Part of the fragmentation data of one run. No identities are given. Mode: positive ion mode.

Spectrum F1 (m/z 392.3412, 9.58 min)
# mz,height %
265.271,5
264.269,26
262.255,3
250.255,3
237.239,3
236.238,26
185.077,4
184.072,100
124.997,11
86.097,5

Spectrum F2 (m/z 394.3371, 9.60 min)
# mz,height %
265.274,8
264.267,26
250.252,7
237.238,6
236.238,31
185.075,6
184.074,100
125.001,20
109.101,3

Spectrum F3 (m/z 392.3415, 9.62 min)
# mz,height %
265.274,6
264.269,19
262.253,4
237.240,3
236.238,19
185.076,4
184.073,100
124.999,14
86.098,3

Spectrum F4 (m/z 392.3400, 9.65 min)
# mz,height %
265.269,7
264.269,36
250.253,5
236.236,26
185.075,3
184.073,100
125.001,22
86.097,5

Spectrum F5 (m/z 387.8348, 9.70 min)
# mz,height %
354.374,5
264.269,6
250.251,11
237.240,9
236.237,42
185.077,4
184.073,100
125.001,14
98.983,3
86.097,4

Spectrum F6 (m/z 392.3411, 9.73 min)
# mz,height %
264.269,24
262.253,3
250.252,4
237.239,4
236.235,23
185.075,5
184.074,100
125.000,18
86.096,9

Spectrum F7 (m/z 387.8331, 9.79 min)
# mz,height %
265.271,4
251.259,4
250.252,10
237.239,12
236.237,44
185.077,9
184.072,100
124.999,23
86.097,8
82.066,4

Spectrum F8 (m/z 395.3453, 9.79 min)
# mz,height %
265.272,5
264.268,40
262.250,8
250.253,4
236.237,45
185.076,9
184.073,100
124.999,19
98.985,4
86.097,7

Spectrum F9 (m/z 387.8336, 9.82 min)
# mz,height %
264.267,3
251.259,3
250.252,12
237.241,10
236.237,50
185.077,4
184.073,100
125.000,16

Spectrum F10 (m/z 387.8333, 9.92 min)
# mz,height %
251.257,4
250.254,9
237.240,8
236.237,48
185.077,8
184.073,100
124.998,11
86.097,8

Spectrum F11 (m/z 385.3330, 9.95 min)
# mz,height %
354.381,3
264.270,7
250.254,10
237.242,5
236.238,45
184.073,100
125.000,22
86.097,8

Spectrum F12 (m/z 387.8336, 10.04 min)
# mz,height %
264.268,3
250.254,11
237.241,9
236.238,52
185.076,6
184.074,100
125.000,16
86.095,7

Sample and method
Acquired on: maXis
Sample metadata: method: C18 reversed-phase UHPLC, maXis Impact, positive mode; run type: blank
Project: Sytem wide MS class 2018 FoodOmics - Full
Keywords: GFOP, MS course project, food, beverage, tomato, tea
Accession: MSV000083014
